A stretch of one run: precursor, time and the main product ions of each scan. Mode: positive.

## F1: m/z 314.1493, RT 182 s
strong (>30%): 126.0666 314.1510
medium (5-30%): 83.0544 133.0428 194.1005 196.1151 236.1130 278.1270 296.1344
weak (<5%): 125.0449 129.0803 136.0530 141.0705 143.0446 161.0325 168.0809 172.1098 177.0344 180.0905 185.0909 189.0331 198.0993 207.1341 214.1240 214.1667 224.1092 236.0481 247.1892 256.0973 260.1143 267.1418 276.1068 295.0804 295.1529 297.0622 297.1344

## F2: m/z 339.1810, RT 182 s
strong (>30%): 164.0498 182.0621
medium (5-30%): 86.0656 126.0672 136.0510 152.0507 180.0815 183.0668 289.1413 307.1553 337.1417 339.1803
weak (<5%): 83.0538 107.0229 122.0367 137.0361 146.0724 150.0344 156.0798 165.0350 165.0525 180.0398 181.0842 184.0744 194.0104 214.0895 223.1065 235.0847 277.0930 279.1014 290.1463 293.1383 293.1772 306.1271 309.1644 323.1143

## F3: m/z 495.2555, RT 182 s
strong (>30%): 86.0660 120.0544 180.0859 215.1238 477.2430 495.2554
medium (5-30%): 130.0296 136.0513 166.0622 167.0670 205.0851 209.0806 211.0710 237.1239 241.1118 263.0881 269.1222 291.1342 297.1152 318.1230 319.0701 367.1653 381.1701 399.2086 417.2194 435.2377 436.2277 436.2673 442.2599 443.2408 475.2826 476.1600 478.2484 479.2596 493.2142 493.2405

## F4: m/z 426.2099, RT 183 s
strong (>30%): 426.2088
medium (5-30%): 89.0294
weak (<5%): 86.0686 87.0146 99.0148 111.0176 133.0613 164.0522 177.0918 180.0820 187.0876 189.0230 210.0954 247.0889 252.1112 259.1097 274.1304 285.1112 287.1347 305.1720 371.1952 382.1368 393.1967 399.1066 401.1600 415.2201 415.7178 423.7079 424.1311 424.1869

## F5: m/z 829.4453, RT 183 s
strong (>30%): 829.4429
weak (<5%): 87.0156 89.0307 118.0693 129.0779 168.0892 180.0803 204.0612 240.1257 290.0866 324.1327 353.1769 354.0805 354.2146 362.1588 371.1895 374.1366 481.1200 510.2368 559.2147 588.1886 635.3077 661.1437 709.9843 752.1335 799.4174 808.4659 809.4636 813.3618 825.3816 825.4857 826.3034 826.4879 827.3572 827.4463 827.4802

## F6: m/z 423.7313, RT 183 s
strong (>30%): 89.0295 133.0611 180.0821 252.1143 415.2173 415.7243
medium (5-30%): 86.0656 111.0188 120.0540 122.0380 166.0685 174.0731 177.0931 181.0818 208.0812 219.1073 230.0953 233.0573 247.0952 262.0999 274.1240 280.1325 286.0619 296.1391 303.1347 335.1961 362.1292 393.1972 393.7064 404.2181 405.2028 416.2164 419.2161 422.1519

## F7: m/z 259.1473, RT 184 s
strong (>30%): 83.0546 110.0448 126.0667 162.0822 168.0815 225.1191
medium (5-30%): 108.0525 111.0489 127.0694 137.0318 139.0201 147.0528 150.0728 161.1072 180.0862 226.1183 259.1490
weak (<5%): 133.0479 144.0565 165.0873 185.0816 187.0122 187.0698 190.0148 207.1038 208.0877 210.0295 214.1201 218.1014 225.2828 229.1321 234.1467 241.7473 243.0427 247.0503 250.1316

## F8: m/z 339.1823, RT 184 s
strong (>30%): 136.0514 164.0488 182.0626
medium (5-30%): 126.0666 165.0528 183.0635
weak (<5%): 81.0039 83.0548 121.0703 130.0637 137.0542 145.0766 146.0340 147.0928 150.0329 166.0653 167.0591 180.0813 181.0787 196.0823 214.0876 288.1070 289.1451 307.1559 322.1517 337.1476 337.1893

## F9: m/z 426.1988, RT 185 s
strong (>30%): 180.0822
medium (5-30%): 181.0859 305.1754
weak (<5%): 126.0668 138.0685 306.1792

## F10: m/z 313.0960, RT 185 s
strong (>30%): 267.0874 295.0852
medium (5-30%): 173.0396 207.0643 221.0790 225.0744 249.0767 268.0918 277.0724 296.0917 311.1413 313.0980
weak (<5%): 120.0561 131.0246 145.0420 153.0442 177.0115 178.0602 179.0684 193.0865 198.0799 203.0594 205.0407 210.0493 222.0820 226.0738 234.0551 239.0894 249.1105 250.0760 253.0734 255.0828 265.1413 280.0455 283.1523 297.0904

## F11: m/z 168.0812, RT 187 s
strong (>30%): 84.9301 108.0544 168.0817
medium (5-30%): 125.9620
weak (<5%): 109.0566 109.0750 121.9438 144.9723 150.0676

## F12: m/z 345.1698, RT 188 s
strong (>30%): 327.1587 345.1696
medium (5-30%): 180.0841 190.0676 328.1582
weak (<5%): 86.0673 95.0558 124.0468 126.0653 131.0581 158.0492 162.0675 168.0792 175.0868 178.0627 187.1235 193.0261 197.0634 202.0667 223.0733 229.0431 258.0702 265.0747 291.1835 299.0878 301.1040 303.1672 312.0856 325.0953 326.0860 327.0798 329.1509 335.7922 343.0745 343.1454 343.1902

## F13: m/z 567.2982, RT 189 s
strong (>30%): 567.2954
medium (5-30%): 89.0295 133.0613 180.0838 261.1158 556.3033 556.8080 557.3075 564.2910 564.7982 565.3019
weak (<5%): 84.0489 111.0179 116.0437 120.0561 167.0700 181.0838 187.0906 217.0934 250.1106 254.1319 262.0660 263.0521 265.0700 272.0549 277.0841 288.1431 301.1113 305.1811 331.1645 353.1452 437.2381 548.2531 564.2047 565.2183 565.3666

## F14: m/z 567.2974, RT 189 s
strong (>30%): 567.2950
medium (5-30%): 86.0664 89.0300 133.0618 180.0842 261.1103 262.0739 305.1572 305.1800 437.2392 481.2534 556.2997 556.8103 564.2853 564.7905 565.2831 565.3841
weak (<5%): 95.0208 96.0271 154.0618 167.0755 222.0983 229.1117 236.1028 244.0625 245.1472 263.1220 299.1350 313.1331 331.1573 349.1757 393.7060 549.2708 557.3120 564.2040 565.7839

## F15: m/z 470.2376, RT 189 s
strong (>30%): 470.2379
medium (5-30%): 86.0667 89.0313 133.0615 156.0565 180.0811 468.3011
weak (<5%): 99.0145 111.0171 129.0259 159.0711 166.0652 170.0781 181.0865 208.0821 229.0975 230.0975 238.1116 252.1210 296.1425 318.1175 340.1724 345.1670 347.1562 354.0985 391.1837 393.2046 453.6873 456.2335 467.2394 467.7231 468.2159

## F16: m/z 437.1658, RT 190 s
strong (>30%): 378.0901 420.1389 437.1658
medium (5-30%): 86.0658 306.0396 318.0425 321.0637 349.0675 366.0889 379.0911 421.1417 435.2395
weak (<5%): 110.0472 116.0446 164.0510 180.0821 181.0841 202.0670 210.1066 219.0718 229.1410 250.0503 251.1172 262.0446 263.0551 290.0411 291.0190 299.2007 303.1581 307.0405 346.0612 347.0780 350.0564 351.0670 435.1141 435.4077

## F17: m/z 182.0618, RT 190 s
strong (>30%): 136.0517 164.0509
medium (5-30%): 97.9407 122.9232 137.0901 137.9373 138.9802 141.9350 146.0822 157.0929 158.9432 159.9460 165.0521 178.0560 182.0596
weak (<5%): 122.0342 129.9538 153.1172

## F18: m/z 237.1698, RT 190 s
strong (>30%): 95.0570 237.1710
medium (5-30%): 81.0396 83.0541 93.0390 96.0620 97.0720 109.0746 121.0748 123.0906 126.0642 151.0659 157.1022 177.1149 181.0994 201.1421
weak (<5%): 97.0409 107.0590 113.0574 119.0307 123.0545 124.0916 137.1086 147.9930 155.0805 158.1043 167.0873 177.1462 192.0309 195.0013 206.0873 208.0600 219.1300 219.1624 220.9944 227.1897

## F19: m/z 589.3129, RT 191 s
strong (>30%): 589.3106
medium (5-30%): 89.0306 133.0604 180.0826 578.3185 578.8162 586.3015 586.8051 587.3091
weak (<5%): 86.0649 104.0259 155.0517 157.0634 177.0903 199.0802 202.0480 243.1046 250.1274 261.1101 263.1251 269.1316 270.0711 299.1632 305.1471 306.1420 345.1507 426.1299 428.1981 437.2227 445.3053 463.2404 523.2883 556.8135 564.3022 578.7039

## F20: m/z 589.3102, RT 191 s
strong (>30%): 589.3105
medium (5-30%): 89.0287 133.0621 578.3196 578.8185 586.3010 586.8068 587.3008
weak (<5%): 95.0229 120.0542 139.0523 180.0830 182.0700 189.0234 215.1232 233.0518 243.1118 245.0909 255.1115 261.1211 263.1281 279.1193 305.1434 327.1595 349.1724 350.1700 375.1885 393.2017 569.3075 571.2446 579.3143 579.8184 587.2196 587.3538

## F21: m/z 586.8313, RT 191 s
strong (>30%): 89.0323 133.0613 305.1468 578.3205 578.8202 579.3218
medium (5-30%): 111.0166 126.0644 137.0352 177.0924 180.0850 188.0826 193.0742 195.1021 206.1036 208.0820 221.1198 261.1170 294.1550 298.1176 327.1581 349.1740 393.1984 433.1887 437.2484 438.2339 459.2487 525.2900 549.2914 566.2142 567.3204 567.8205 584.1850 584.3001 585.2612 585.3075

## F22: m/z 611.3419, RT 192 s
strong (>30%): 343.1536 345.1706 609.3266 611.3381
medium (5-30%): 89.0298 166.0638 180.0821 217.0861 305.1702 344.1598 346.1699 466.2302 470.2587 471.2619 486.2613 487.2583 600.3325 600.8266 608.3056
weak (<5%): 111.0178 120.0551 126.0682 129.0781 133.0594 210.0047 212.1151 229.1041 232.0867 246.0915 271.0930 285.1451 316.1656 393.2119 469.2629 601.3273 608.8269

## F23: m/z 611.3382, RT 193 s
strong (>30%): 345.1716 611.3301
medium (5-30%): 89.0301 133.0625 180.0826 285.1490 343.1564 344.1613 346.1766 470.2580 486.2566 600.3340 600.8291 608.3162 608.8170 609.3256
weak (<5%): 86.0671 137.0378 164.0500 166.0646 177.0950 211.1034 261.1174 283.1331 305.1440 305.1786 327.1581 347.1780 349.1762 393.2018 437.2306 471.2637 487.2578 592.3126 601.3375 608.2610

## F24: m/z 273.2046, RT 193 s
strong (>30%): 86.0663 160.1122 273.2056
medium (5-30%): 84.0519 124.0508 126.0669 138.0689 161.1163 186.0786 199.1647
weak (<5%): 83.0542 90.0331 122.0314 125.0604 148.0547 150.0683 159.8411 166.0647 171.0244 177.1452 178.0699 180.0826 182.0374 197.0657 200.0916 209.1033 211.0815 216.0224 219.0847 227.1441 232.0957 232.1407 233.0728 235.0269 248.9991 254.1242

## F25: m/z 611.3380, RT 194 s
strong (>30%): 345.1718 611.3336
medium (5-30%): 180.0840 285.1451 346.1770 470.2610 471.2648 486.2579 600.3289 600.8366 608.3173 609.3309
weak (<5%): 87.0142 89.0293 126.0657 133.0610 150.0679 166.0657 197.1124 198.0951 213.1195 217.0862 286.1526 304.1362 305.1437 343.1556 344.1642 349.1769 393.2035 437.2302 481.2521 487.2633 525.2902 593.3292 608.8249 609.2337

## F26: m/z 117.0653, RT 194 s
strong (>30%): 117.0651
medium (5-30%): 75.0123 87.0148 89.0298
weak (<5%): 76.8977 81.0363 83.0200 90.0332 93.9828 99.0500

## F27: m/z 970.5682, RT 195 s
strong (>30%): 744.3958 970.5669
medium (5-30%): 136.0519 195.0939 233.1108 261.1103 262.1081 358.1684 359.1727 374.1945 443.2562 461.2387 471.2525 530.2944 558.2927 697.4329 745.4035 746.4080 784.4659
weak (<5%): 180.0788 187.0889 227.1605 234.1176 239.1200 472.2542 540.2749 559.2935 585.3387 585.3675 653.3710 670.4528 698.4419 754.2195 766.4613 785.4758 968.4214

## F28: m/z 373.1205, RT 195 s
strong (>30%): 313.0960 355.1099
medium (5-30%): 253.0707 271.0822 281.0692 314.0986 356.1128 373.1210
weak (<5%): 86.0666 126.0687 174.1068 180.0822 211.0572 239.0553 272.0840 282.0700 285.0963 298.0707 357.1079 371.1982 371.2369

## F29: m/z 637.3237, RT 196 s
strong (>30%): 343.1561 344.1629 637.3232
medium (5-30%): 271.1300 285.1465 345.1664 469.2526 512.2374 633.8414
weak (<5%): 211.1059 269.1157 270.1227 284.1386 329.1371 346.1710 470.2571 513.2354 634.3394 635.3068

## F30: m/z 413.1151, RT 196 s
strong (>30%): 413.1147
medium (5-30%): 411.1836
weak (<5%): 81.0374 86.0699 110.0450 123.0175 132.0556 135.0626 146.0723 148.0917 166.0639 169.0677 172.0581 175.0872 180.0848 181.0814 188.0454 213.0771 219.0466 226.1123 229.1446 230.1112 254.1411 255.0824 256.0996 257.1752 270.0931 289.1134 290.1361 313.0820 347.1331 398.2105 407.2039 411.1055 411.2453 411.3016

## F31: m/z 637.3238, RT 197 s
strong (>30%): 343.1558 344.1634 637.3237
medium (5-30%): 271.1305 285.1468 345.1666 469.2519 512.2373
weak (<5%): 211.1054 269.1137 270.1221 284.1384 299.1631 329.1389 346.1682 470.2570 513.2394 633.8385 634.3427

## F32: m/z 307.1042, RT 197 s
strong (>30%): 180.0818 307.1041
medium (5-30%): 83.0545 120.0551 136.0503 164.0954 165.0035 166.0673 181.0895 182.0847 206.1046 207.0158 246.1540 265.0869 287.0696 290.1020 305.1713 305.2053
weak (<5%): 87.9999 107.0641 121.0607 143.0470 147.0826 150.0679 165.0895 186.1051 195.0959 196.0959 214.0381 216.0908 233.0000 245.1538 247.9547 251.1638 258.0499 273.0207

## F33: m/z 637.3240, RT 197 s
strong (>30%): 343.1557 344.1634 637.3232
medium (5-30%): 271.1305 285.1470 345.1671 469.2535 512.2371
weak (<5%): 211.1066 269.1152 270.1218 272.1344 284.1390 286.1497 299.1635 329.1420 346.1665 470.2572 513.2364 633.8406 634.3433

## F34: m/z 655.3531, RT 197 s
strong (>30%): 655.3511
medium (5-30%): 89.0306 133.0602 261.1162 437.2308 644.3600 644.8640 645.3608 652.3410 652.8435 653.3723
weak (<5%): 144.9950 175.0724 180.0831 189.0265 199.0776 233.0534 249.0542 299.1572 305.1492 321.1107 349.1719 351.0773 352.0766 393.2031 394.2063 481.2562 503.2784 525.2927 542.3224 609.2977 617.2679 636.2311 645.8701 653.2478 653.8465

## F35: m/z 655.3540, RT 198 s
strong (>30%): 655.3504
medium (5-30%): 89.0303 133.0617 393.1990 481.2612 644.3633 644.8651 645.3639 652.3411 652.8515 653.3744
weak (<5%): 87.0133 166.0688 177.0881 179.0509 180.0824 189.0231 201.1028 217.0898 221.1236 243.1054 261.1163 267.1615 268.1605 305.1425 305.1802 349.1761 375.1880 437.2329 451.2239 525.2894 565.2903 569.3094 637.3371 645.8677 653.2440

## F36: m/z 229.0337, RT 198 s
strong (>30%): 157.0423 229.0342
medium (5-30%): 128.0380 185.0414
weak (<5%): 84.0132 114.9461 117.9358 124.0592 129.0423 131.0278 132.0322 135.0285 138.0112 139.0298 140.0386 155.0361 156.0443 158.0432 179.0104 182.0266 184.0318 184.0917 186.0431 187.0117 188.0180 189.0136 191.0751 195.0127 195.0355 200.0267 202.9857 205.0295 213.0766 219.0439 219.0964 225.0268

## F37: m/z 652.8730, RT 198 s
strong (>30%): 89.0292 133.0634 177.0890 180.0849 305.1492 641.8810 644.3632 644.8632 645.3615
medium (5-30%): 87.0130 137.0392 189.0223 217.0910 231.0512 233.0536 243.1082 261.1198 267.1554 331.1638 349.1721 393.1989 437.2383 481.2567 507.2734 525.2820 569.3095 591.2978 633.3611 633.4061 633.8660 645.8640 650.2415 650.3228 650.3986 651.2578

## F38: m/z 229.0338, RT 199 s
strong (>30%): 229.0334
medium (5-30%): 157.0431 185.0415
weak (<5%): 81.0361 95.0595 96.9645 99.0137 106.0343 109.0748 113.9794 126.0634 128.0361 129.0447 137.0379 139.0294 144.9961 145.0404 155.0397 158.0481 167.9549 169.0370 171.0721 173.0416 183.0229 186.9373 189.0122 191.0208 204.9548 205.0641 208.0274 214.0424 219.0651 221.0227 224.0502 225.0251 226.0361

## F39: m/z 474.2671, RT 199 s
strong (>30%): 182.0735 474.2661
medium (5-30%): 136.0633 180.0826 183.0764 472.2304
weak (<5%): 126.0649 137.0643 164.0598 166.0639 168.0800 170.0728 271.1025 346.1188 471.8979

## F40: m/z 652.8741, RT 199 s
strong (>30%): 89.0298 133.0618 180.0828 327.1887 349.1803 393.2010 437.2282 644.3621 644.8663 652.8699
medium (5-30%): 81.0051 95.0197 111.0156 175.0766 217.0894 219.0959 229.1381 233.0563 239.1342 258.0989 283.1645 287.1366 299.0904 305.1410 341.0940 350.1328 393.0895 481.2527 482.2511 525.2889 641.8885 642.3901 645.3707 650.3462 651.2652 651.3308

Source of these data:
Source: Homo sapiens
Mass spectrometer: maXis
Treatment: storage in 95% ethanol
Material: feces on swab
Title: 20200205 FecalKit LCMS Evaluation
Tags: fecal, swabs
